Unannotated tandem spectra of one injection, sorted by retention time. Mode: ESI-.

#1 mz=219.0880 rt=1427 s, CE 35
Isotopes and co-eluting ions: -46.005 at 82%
219.0883|100 / 192.0769|83 / 192.0407|46 / 178.0612|52 / 176.0459|35 / 162.0665|72 / 160.0505|42 / 148.0507|61 / 137.0349|38 / 136.0507|36 / 134.0349|42 / 133.0398|39 / 121.0397|49 / 109.0395|52 / 107.0238|38 / 106.0398|42 / 82.0398|35 / 81.0445|41 / 74.9924|36 / 68.0129|41 / 65.9973|84 / 65.0133|61

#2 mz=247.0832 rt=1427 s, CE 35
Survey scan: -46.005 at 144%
247.0833|16 / 233.9232|17 / 224.9473|16 / 220.0721|11 / 206.9517|100 / 190.9742|20 / 190.0713|9 / 162.0665|10 / 148.0505|10 / 134.0348|8 / 123.0556|9 / 121.0395|10 / 98.0234|8 / 96.0076|9 / 95.0238|9 / 89.9276|8 / 82.0398|10 / 74.9926|32 / 68.0129|10 / 67.0288|11 / 65.9973|10 / 65.0132|8

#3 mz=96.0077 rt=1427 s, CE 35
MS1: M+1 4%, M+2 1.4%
96.0078|48 / 77.9683|16 / 69.0082|7 / 68.0129|100 / 65.9972|4 / 50.0024|10

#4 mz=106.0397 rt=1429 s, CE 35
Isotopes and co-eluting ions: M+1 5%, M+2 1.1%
106.0398|100 / 79.0289|1 / 65.9973|2 / 65.0133|17 / 64.0180|11

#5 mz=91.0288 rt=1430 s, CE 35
91.0289|100 / 74.9895|6 / 65.0133|2 / 64.0180|5 / 64.0054|1 / 59.9661|1 / 50.0024|22

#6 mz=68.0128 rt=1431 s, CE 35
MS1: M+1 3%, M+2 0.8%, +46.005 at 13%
68.0129|100 / 65.9973|3 / 50.0024|28

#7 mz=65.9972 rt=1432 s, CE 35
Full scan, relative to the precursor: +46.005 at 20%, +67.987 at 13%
66.0336|1 / 66.0085|100 / 65.9973|93

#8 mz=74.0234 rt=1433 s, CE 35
74.0235|100 / 59.9840|12 / 57.9922|95

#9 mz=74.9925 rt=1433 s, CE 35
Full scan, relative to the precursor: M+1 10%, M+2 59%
74.9925|100 / 72.9918|1 / 59.9660|1 / 57.9922|1

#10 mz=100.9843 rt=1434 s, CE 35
83.0239|27 / 74.9925|11 / 74.0234|9 / 73.9953|5 / 73.0395|18 / 73.0282|11 / 72.0725|5 / 71.0127|4 / 60.9918|14 / 59.0319|8 / 59.0238|15 / 59.0126|6 / 58.0286|100 / 57.9922|15 / 57.0333|10 / 56.9945|21

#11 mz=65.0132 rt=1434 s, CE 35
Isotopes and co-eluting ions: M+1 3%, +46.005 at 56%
65.0132|100 / 64.0054|4

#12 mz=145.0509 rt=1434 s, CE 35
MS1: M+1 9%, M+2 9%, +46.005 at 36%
145.0509|62 / 119.0240|4 / 118.0399|100 / 104.0242|7 / 91.0289|5 / 90.0084|4 / 77.0133|11 / 65.0132|9 / 64.0180|4

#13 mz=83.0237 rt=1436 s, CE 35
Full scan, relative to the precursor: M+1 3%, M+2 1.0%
83.0238|100 / 68.0003|3 / 67.9985|1 / 65.9973|1 / 65.0133|5

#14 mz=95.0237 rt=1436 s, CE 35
95.0238|35 / 78.9176|8 / 76.9688|100 / 68.0129|26 / 67.0289|4 / 50.0024|4

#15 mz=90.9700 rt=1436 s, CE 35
90.9701|100 / 74.9896|8 / 65.0133|3 / 64.0444|1 / 64.0181|5 / 64.0055|2 / 50.0024|30

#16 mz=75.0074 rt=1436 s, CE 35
75.0075|100 / 72.9918|5 / 57.9922|4

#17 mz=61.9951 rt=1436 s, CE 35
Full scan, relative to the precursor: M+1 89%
61.9952|70 / 61.9871|100 / 60.9919|1

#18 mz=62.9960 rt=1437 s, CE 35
62.9961|100

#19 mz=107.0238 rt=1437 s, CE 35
107.0240|20 / 66.0086|5 / 65.9973|26 / 65.0133|100 / 64.0055|9

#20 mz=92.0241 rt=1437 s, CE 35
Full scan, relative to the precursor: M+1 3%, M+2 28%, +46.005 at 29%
92.0242|39 / 65.0133|100 / 50.0024|4

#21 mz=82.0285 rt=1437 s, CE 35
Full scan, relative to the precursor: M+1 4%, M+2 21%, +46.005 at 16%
82.0285|100 / 66.0085|2 / 65.9973|8 / 64.0180|5 / 55.0177|2

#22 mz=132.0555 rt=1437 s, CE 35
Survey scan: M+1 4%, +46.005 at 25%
132.0556|88 / 105.0446|30 / 91.0289|100 / 81.0446|18 / 77.0132|10 / 74.9926|5 / 67.0289|66 / 65.0133|21 / 64.0180|8 / 59.0126|7 / 50.0024|5

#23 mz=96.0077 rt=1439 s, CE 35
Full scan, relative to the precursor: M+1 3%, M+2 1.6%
96.0079|46 / 77.9684|13 / 69.0081|7 / 68.0129|100 / 65.9972|5 / 50.0024|9

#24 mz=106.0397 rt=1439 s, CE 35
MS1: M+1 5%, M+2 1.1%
106.0398|100 / 79.0290|1 / 65.9972|2 / 65.0133|15 / 64.0180|10

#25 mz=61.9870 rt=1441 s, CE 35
61.9952|71 / 61.9871|100 / 60.9919|1

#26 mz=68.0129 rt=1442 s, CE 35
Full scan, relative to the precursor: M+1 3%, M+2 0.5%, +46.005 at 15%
68.0129|100 / 65.9973|3 / 50.0024|35

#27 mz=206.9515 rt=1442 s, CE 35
206.9518|100 / 180.0769|1 / 180.0404|2 / 164.0457|1 / 150.0300|1 / 138.0298|1 / 137.0344|2 / 136.0505|1 / 134.0348|1 / 132.9832|7 / 125.0344|1 / 123.0188|1 / 122.0348|1 / 121.0394|1 / 111.0188|1 / 109.0394|2 / 97.0394|1 / 95.0238|2 / 82.0399|2 / 74.9925|1 / 65.9972|2 / 65.0132|1

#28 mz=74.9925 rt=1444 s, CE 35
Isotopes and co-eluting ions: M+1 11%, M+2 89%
74.9925|100 / 72.9919|2 / 57.9922|1

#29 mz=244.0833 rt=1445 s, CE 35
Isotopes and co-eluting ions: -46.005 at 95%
244.0827|69 / 230.9311|27 / 222.1107|32 / 217.0721|100 / 215.9523|23 / 210.0585|30 / 199.0615|26 / 190.0612|54 / 187.0615|41 / 160.0506|35 / 158.0350|27 / 148.0505|38 / 146.0352|28 / 136.0506|26 / 134.0352|37 / 119.0238|22 / 109.0396|25 / 106.0399|32 / 91.0289|32 / 74.9925|23 / 65.9973|47 / 65.0133|38

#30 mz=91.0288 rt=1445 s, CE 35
91.0289|100 / 74.9896|6 / 65.0133|2 / 64.0181|3 / 64.0056|1 / 59.9660|1 / 50.0024|26

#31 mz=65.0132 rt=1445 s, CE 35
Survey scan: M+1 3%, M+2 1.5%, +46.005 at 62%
65.0132|100 / 64.0054|4

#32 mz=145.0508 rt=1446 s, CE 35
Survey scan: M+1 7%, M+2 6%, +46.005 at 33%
145.0509|62 / 119.0239|8 / 118.0399|100 / 105.0319|6 / 104.0242|8 / 91.0289|8 / 90.0084|5 / 77.0132|14 / 65.9972|5 / 65.0132|14 / 64.0180|6

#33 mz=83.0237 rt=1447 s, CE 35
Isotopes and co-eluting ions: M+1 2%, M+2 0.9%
83.0238|100 / 68.0003|2 / 65.9973|2 / 65.0133|4

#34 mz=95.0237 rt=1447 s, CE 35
95.0238|44 / 78.9176|11 / 76.9688|100 / 68.0129|31 / 67.0289|6 / 50.0024|4

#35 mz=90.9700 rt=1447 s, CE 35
90.9702|100 / 81.0392|1 / 74.9896|8 / 72.0843|1 / 65.0134|4 / 64.0182|5 / 51.8984|1 / 50.0025|24

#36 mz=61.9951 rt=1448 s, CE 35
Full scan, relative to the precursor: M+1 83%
61.9952|67 / 61.9871|100 / 60.9918|1

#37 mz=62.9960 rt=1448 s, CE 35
62.9961|100 / 60.9919|1

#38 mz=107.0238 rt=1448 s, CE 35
107.0239|20 / 66.0085|5 / 65.9973|32 / 65.0133|100 / 64.0054|10

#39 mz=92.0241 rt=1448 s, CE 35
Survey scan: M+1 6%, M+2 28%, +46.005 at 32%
92.0241|39 / 65.0132|100

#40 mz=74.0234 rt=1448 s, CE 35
74.0235|100 / 59.9840|10 / 57.9922|89

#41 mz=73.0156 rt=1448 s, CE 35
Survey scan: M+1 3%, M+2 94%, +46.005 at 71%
73.0157|100 / 69.5950|2 / 66.6478|1 / 63.5211|1 / 59.9399|2 / 59.7580|2 / 59.2892|1 / 57.9922|7 / 56.0130|1 / 55.6669|1 / 55.5217|1

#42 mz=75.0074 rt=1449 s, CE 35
75.0075|100 / 72.9919|6 / 57.9922|5

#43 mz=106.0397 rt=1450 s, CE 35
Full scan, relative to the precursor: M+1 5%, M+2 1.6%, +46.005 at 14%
106.0398|100 / 79.0289|1 / 65.9973|2 / 65.0133|16 / 64.0180|11

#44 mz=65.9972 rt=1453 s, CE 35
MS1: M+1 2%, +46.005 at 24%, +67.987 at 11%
66.0085|100 / 65.9973|97

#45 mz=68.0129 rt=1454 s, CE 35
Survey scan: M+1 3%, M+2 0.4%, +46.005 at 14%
68.0129|100 / 65.9973|3 / 50.0024|29

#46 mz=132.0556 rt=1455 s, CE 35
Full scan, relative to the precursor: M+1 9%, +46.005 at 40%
132.0557|90 / 105.0446|32 / 91.0289|100 / 89.9796|5 / 81.0446|20 / 77.0133|16 / 74.9926|7 / 67.0289|64 / 65.0133|22 / 64.0181|7 / 59.0127|10 / 50.0024|4

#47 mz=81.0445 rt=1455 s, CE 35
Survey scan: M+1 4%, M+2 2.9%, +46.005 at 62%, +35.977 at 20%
81.0445|100 / 65.0133|16 / 64.0180|5

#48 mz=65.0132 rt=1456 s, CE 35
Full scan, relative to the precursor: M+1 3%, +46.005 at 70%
65.0132|100 / 64.0054|4

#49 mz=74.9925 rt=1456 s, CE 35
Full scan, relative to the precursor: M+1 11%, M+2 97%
74.9925|100 / 72.9918|3 / 57.9922|2

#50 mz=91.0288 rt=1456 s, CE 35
91.0289|100 / 74.9894|5 / 65.0133|2 / 64.0181|4 / 64.0054|1 / 50.0024|23

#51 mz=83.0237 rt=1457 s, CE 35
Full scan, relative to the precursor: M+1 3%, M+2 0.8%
83.0238|100 / 68.0003|2 / 65.9973|1 / 65.0133|5

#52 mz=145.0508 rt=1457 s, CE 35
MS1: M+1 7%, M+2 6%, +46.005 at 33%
145.0510|65 / 119.0240|8 / 118.0399|100 / 105.0320|8 / 104.0242|8 / 92.0241|4 / 91.0289|8 / 90.0085|6 / 78.9175|5 / 77.0133|12 / 65.9972|5 / 65.0133|12 / 64.0180|7

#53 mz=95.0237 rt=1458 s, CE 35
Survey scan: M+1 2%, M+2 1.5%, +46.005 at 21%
95.0238|45 / 78.9176|11 / 76.9688|100 / 68.0129|34 / 67.0289|5 / 50.0024|5

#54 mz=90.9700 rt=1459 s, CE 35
90.9701|100 / 74.9894|9 / 65.0133|3 / 64.0181|6 / 50.0024|34

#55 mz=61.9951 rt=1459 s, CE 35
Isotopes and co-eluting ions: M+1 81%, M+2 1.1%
61.9952|72 / 61.9871|100 / 60.9919|1

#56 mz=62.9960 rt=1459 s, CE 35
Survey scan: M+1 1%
62.9961|100

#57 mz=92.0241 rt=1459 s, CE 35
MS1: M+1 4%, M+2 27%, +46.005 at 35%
92.0241|38 / 65.0132|100

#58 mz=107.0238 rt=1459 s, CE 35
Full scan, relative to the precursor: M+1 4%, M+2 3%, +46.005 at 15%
107.0239|21 / 66.0085|6 / 65.9973|40 / 65.0133|100 / 64.0054|9

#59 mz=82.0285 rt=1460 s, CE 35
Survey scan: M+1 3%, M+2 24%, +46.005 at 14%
82.0286|100 / 66.0085|1 / 65.9973|8 / 64.0180|5 / 55.0177|2

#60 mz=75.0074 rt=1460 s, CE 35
75.0075|100 / 72.9919|5 / 57.9922|5

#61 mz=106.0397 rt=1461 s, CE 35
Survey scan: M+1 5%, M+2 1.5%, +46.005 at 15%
106.0398|100 / 79.0289|1 / 65.9973|2 / 65.0132|16 / 64.0180|11

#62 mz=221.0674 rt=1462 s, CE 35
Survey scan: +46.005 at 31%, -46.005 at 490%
221.0674|72 / 194.0560|56 / 178.0611|31 / 176.0458|33 / 164.0457|55 / 151.0506|30 / 148.0506|28 / 139.0500|27 / 137.0345|45 / 136.0504|30 / 134.0349|35 / 125.0346|28 / 122.0350|30 / 111.0188|34 / 109.0395|47 / 98.0235|37 / 95.0238|44 / 83.0238|39 / 74.9926|100 / 68.0129|45 / 65.9973|54 / 65.0132|34

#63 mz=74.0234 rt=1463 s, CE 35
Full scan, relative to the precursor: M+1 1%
74.0235|100 / 59.9840|11 / 57.9922|93

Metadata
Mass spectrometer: Q Exactive
Sample: latitude and longitude as deposited: 48.15 N, 123.01 W; method: HILIC negative mode DDA; time: 0 hours; material: marine particulate matter on filter; treatment: unamended control (no labelled homarine); setting: Puget Sound seawater, 8 m depth, summer
Study: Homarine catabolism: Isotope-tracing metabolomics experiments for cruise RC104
